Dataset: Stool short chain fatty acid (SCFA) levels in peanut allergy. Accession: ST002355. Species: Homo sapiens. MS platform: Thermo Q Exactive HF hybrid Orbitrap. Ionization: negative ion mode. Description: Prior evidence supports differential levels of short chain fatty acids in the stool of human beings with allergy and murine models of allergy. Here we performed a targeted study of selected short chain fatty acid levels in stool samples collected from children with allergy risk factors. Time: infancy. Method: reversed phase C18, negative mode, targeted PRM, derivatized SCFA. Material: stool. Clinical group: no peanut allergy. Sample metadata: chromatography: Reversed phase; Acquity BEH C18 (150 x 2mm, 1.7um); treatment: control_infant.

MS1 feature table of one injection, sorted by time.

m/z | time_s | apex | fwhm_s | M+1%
250.9650 | 332 | 1.1e4 | 46 | -
314.0216 | 332 | 6.5e3 | 2 | -
156.9150 | 332 | 5.3e3 | 2 | -
414.0026 | 332 | 6.5e3 | 3 | -
184.8892 | 332 | 5.9e3 | 5 | -
209.9188 | 332 | 5.7e3 | 8 | -
227.9668 | 332 | 5.1e3 | 1 | -
158.0145 | 332 | 5.1e3 | 6 | -
240.9031 | 332 | 5.0e3 | 4 | -
316.0170 | 332 | 1.0e4 | 9 | -
252.9036 | 332 | 5.8e3 | 2 | -
152.9247 | 332 | 5.6e3 | 11 | -
264.0742 | 333 | 1.9e4 | 9 | -
239.1230 | 333 | 6.1e3 | 3 | -
233.9104 | 333 | 5.8e3 | 3 | -
316.9327 | 333 | 1.3e4 | 9 | -
318.8914 | 333 | 4.9e3 | 2 | -
423.8435 | 333 | 6.6e3 | 3 | -
155.0706 | 333 | 6.2e3 | 9 | -
308.9076 | 333 | 5.8e3 | 4 | -
194.9664 | 333 | 5.3e3 | 2 | -
414.8906 | 333 | 5.3e3 | 2 | -
339.9104 | 334 | 9.0e3 | 6 | -
185.1178 | 334 | 5.5e3 | 3 | -
165.9314 | 334 | 5.2e3 | 6 | -
250.8877 | 334 | 5.0e3 | 9 | -
226.9696 | 334 | 4.9e3 | 6 | -
207.9758 | 334 | 9.9e3 | 13 | -
430.8627 | 334 | 7.3e3 | 21 | -
234.7616 | 334 | 5.6e3 | 7 | -
237.9562 | 334 | 5.2e3 | 4 | -
332.9326 | 334 | 4.8e3 | 2 | -
411.8818 | 334 | 6.7e3 | 5 | -
226.9114 | 334 | 6.5e3 | 7 | -
178.9937 | 334 | 6.3e3 | 8 | -
287.9131 | 334 | 5.8e3 | 3 | -
199.0021 | 335 | 8.1e3 | 30 | -
248.9097 | 335 | 7.3e3 | 4 | -
239.0150 | 335 | 6.9e3 | 3 | -
228.9636 | 335 | 6.5e3 | 6 | -
392.8705 | 335 | 5.2e3 | 2 | -
344.9796 | 335 | 5.0e3 | 5 | -
395.9092 | 335 | 1.0e4 | 64 | -
314.1000 | 335 | 6.2e3 | 2 | -
207.0510 | 335 | 5.6e3 | 10 | -
160.9616 | 335 | 5.6e3 | 5 | -
411.8555 | 335 | 5.0e3 | 3 | -
317.9517 | 335 | 1.4e4 | 52 | -
290.0900 | 335 | 6.6e3 | 3 | -
226.9004 | 335 | 5.7e3 | 3 | -
314.9245 | 336 | 8.5e3 | 34 | -
369.9223 | 336 | 7.0e3 | 6 | -
384.8755 | 336 | 6.3e3 | 5 | -
354.8971 | 336 | 5.9e3 | 6 | -
345.8647 | 336 | 5.7e3 | 8 | -
280.9415 | 336 | 5.6e3 | 5 | -
154.0138 | 336 | 5.0e3 | 2 | -
227.9243 | 336 | 6.7e3 | 11 | -
353.0858 | 336 | 6.5e3 | 3 | -
184.8893 | 336 | 5.0e3 | 5 | -
201.8948 | 336 | 4.8e3 | 3 | -
301.0311 | 337 | 6.1e3 | 5 | -
180.8124 | 337 | 7.4e3 | 6 | -
174.0015 | 337 | 6.8e3 | 29 | -
250.9160 | 337 | 5.4e3 | 9 | -
214.9485 | 337 | 5.0e3 | 5 | -
365.8897 | 337 | 8.9e3 | 4 | -
300.9196 | 337 | 7.5e3 | 24 | -
240.9247 | 337 | 5.3e3 | 2 | -
235.9904 | 337 | 1.7e4 | 12 | -
168.9053 | 337 | 1.1e4 | 2 | -
377.8444 | 337 | 5.7e3 | 5 | -
200.9192 | 337 | 5.2e3 | 1 | -
231.9556 | 338 | 5.1e3 | 1 | -
198.9223 | 338 | 8.7e3 | 5 | -
288.9369 | 338 | 8.6e3 | 29 | -
210.9369 | 338 | 7.4e3 | 9 | -
189.8703 | 339 | 5.3e3 | 3 | -
257.8195 | 339 | 5.1e3 | 6 | -
171.0194 | 339 | 8.6e3 | 6 | -
329.1373 | 339 | 8.2e3 | 1 | -
173.1178 | 339 | 8.2e3 | 31 | -
156.8943 | 339 | 6.8e3 | 6 | -
327.9074 | 339 | 6.4e3 | 2 | -
228.9029 | 339 | 6.2e3 | 7 | -
250.8877 | 339 | 5.2e3 | 3 | -
180.8126 | 339 | 7.5e3 | 7 | -
287.9131 | 339 | 5.5e3 | 3 | -
225.9156 | 340 | 7.0e3 | 7 | -
318.8915 | 340 | 6.1e3 | 2 | -
199.8991 | 340 | 1.3e4 | 1 | -
202.9607 | 340 | 7.8e3 | 10 | -
481.8775 | 340 | 6.1e3 | 2 | -
244.9480 | 340 | 1.9e4 | 76 | -
174.9334 | 340 | 7.5e3 | 4 | -
242.8753 | 340 | 5.4e3 | 7 | -
155.0706 | 340 | 4.8e3 | 3 | -
174.9966 | 340 | 2.4e4 | 11 | -
239.0150 | 340 | 9.0e3 | 4 | -
421.8432 | 340 | 8.5e3 | 10 | -
396.8823 | 340 | 5.8e3 | 5 | -
194.9884 | 341 | 1.2e4 | 15 | -
495.8468 | 341 | 9.0e3 | 19 | -
402.8994 | 341 | 7.6e3 | 38 | -
190.9748 | 341 | 6.8e3 | 10 | -
401.9262 | 341 | 6.5e3 | 22 | -
240.9031 | 341 | 5.4e3 | 4 | -
308.9168 | 341 | 1.1e4 | 25 | -
162.9818 | 341 | 7.2e3 | 8 | -
324.9430 | 341 | 1.1e4 | 11 | -
378.8458 | 341 | 7.3e3 | 9 | -
215.0096 | 342 | 2.8e4 | 3 | -
295.9647 | 342 | 2.2e4 | 8 | -
294.9537 | 342 | 1.5e4 | 24 | -
322.9047 | 342 | 1.1e4 | 6 | -
339.9124 | 342 | 1.1e4 | 7 | -
207.9842 | 342 | 9.6e3 | 10 | -
252.9970 | 342 | 2.2e4 | 102 | -
187.0972 | 342 | 1.3e4 | 4 | -
180.9289 | 342 | 1.2e4 | 6 | -
222.9616 | 342 | 1.2e4 | 9 | -
259.0658 | 342 | 1.0e4 | 2 | -
180.9120 | 342 | 1.1e4 | 3 | -
174.9141 | 343 | 2.6e4 | 7 | -
292.9873 | 343 | 1.6e4 | 3 | -
188.9072 | 343 | 1.3e4 | 4 | -
273.0926 | 343 | 2.4e4 | 6 | -
407.9912 | 343 | 2.3e4 | 6 | -
327.9217 | 343 | 2.3e4 | 65 | -
296.9724 | 343 | 2.2e4 | 7 | -
164.9987 | 343 | 1.9e4 | 10 | -
261.0691 | 343 | 1.8e4 | 6 | -
300.9970 | 343 | 1.7e4 | 5 | -
344.9796 | 343 | 1.5e4 | 3 | -
336.8594 | 343 | 1.6e4 | 4 | -
320.9195 | 344 | 2.1e4 | 7 | -
204.9564 | 344 | 2.1e4 | 29 | -
399.9578 | 344 | 1.9e4 | 6 | -
291.0587 | 344 | 1.8e4 | 3 | -
484.0482 | 344 | 1.7e4 | 3 | -
179.0648 | 344 | 1.7e4 | 6 | -
180.9294 | 344 | 1.5e4 | 10 | -
301.1239 | 344 | 9.7e3 | 3 | -
246.9654 | 344 | 2.8e4 | 224 | -
277.0025 | 344 | 2.7e4 | 7 | -
471.9573 | 344 | 2.2e4 | 6 | -
373.9057 | 344 | 1.8e4 | 7 | -
231.0309 | 344 | 1.5e4 | 4 | -
262.0761 | 344 | 1.9e4 | 4 | -
342.9480 | 344 | 1.7e4 | 22 | -
338.0046 | 344 | 1.6e4 | 3 | -
236.0469 | 344 | 1.3e4 | 5 | -
450.0720 | 345 | 2.3e4 | 6 | -
474.9554 | 345 | 1.7e4 | 5 | -
291.9562 | 345 | 1.6e4 | 5 | -
157.0499 | 345 | 1.6e4 | 61 | -
447.0532 | 345 | 1.5e4 | 2 | -
282.9501 | 345 | 1.3e4 | 22 | -
153.0631 | 345 | 2.6e4 | 5 | -
171.1021 | 345 | 2.3e4 | 4 | -
445.0527 | 345 | 2.2e4 | 6 | -
159.9786 | 345 | 1.8e4 | 41 | -
196.3434 | 345 | 1.5e4 | 4 | -
197.8115 | 345 | 1.5e4 | 6 | -
327.1396 | 345 | 1.5e4 | 3 | -
429.1214 | 345 | 1.4e4 | 3 | -
420.9075 | 345 | 1.0e4 | 7 | -
178.0587 | 345 | 2.0e4 | 2 | -
339.9880 | 345 | 2.0e4 | 3 | -
295.9825 | 345 | 1.9e4 | 7 | -
164.0459 | 345 | 1.8e4 | 5 | -
333.0516 | 345 | 1.7e4 | 5 | -
292.0251 | 345 | 1.7e4 | 6 | -
176.0460 | 345 | 1.7e4 | 5 | -
172.9819 | 345 | 1.6e4 | 4 | -
428.1092 | 345 | 1.5e4 | 5 | -
185.0061 | 345 | 1.5e4 | 3 | -
273.9189 | 345 | 1.3e4 | 23 | -
293.9825 | 345 | 2.4e4 | 5 | -
200.9329 | 345 | 2.0e4 | 31 | -
279.0004 | 346 | 2.7e4 | 8 | -
318.9224 | 346 | 2.6e4 | 7 | -
167.0344 | 346 | 2.3e4 | 2 | -
340.0035 | 346 | 1.8e4 | 7 | -
322.8872 | 346 | 1.6e4 | 25 | -
411.8942 | 346 | 1.5e4 | 3 | -
312.9360 | 346 | 1.1e4 | 3 | -
206.0567 | 346 | 1.9e4 | 3 | -
350.9244 | 346 | 1.8e4 | 3 | -
191.1075 | 346 | 1.5e4 | 4 | -
257.9193 | 346 | 1.5e4 | 51 | -
282.9539 | 346 | 1.2e4 | 6 | -
425.0992 | 346 | 2.5e4 | 4 | -
290.9486 | 346 | 1.8e4 | 11 | -
200.1648 | 346 | 1.5e4 | 4 | -
323.9008 | 346 | 1.3e4 | 9 | -
292.9461 | 346 | 1.0e4 | 4 | -
162.9818 | 346 | 7.9e3 | 5 | -
150.0189 | 347 | 1.8e4 | 6 | -
264.9348 | 347 | 1.4e4 | 10 | -
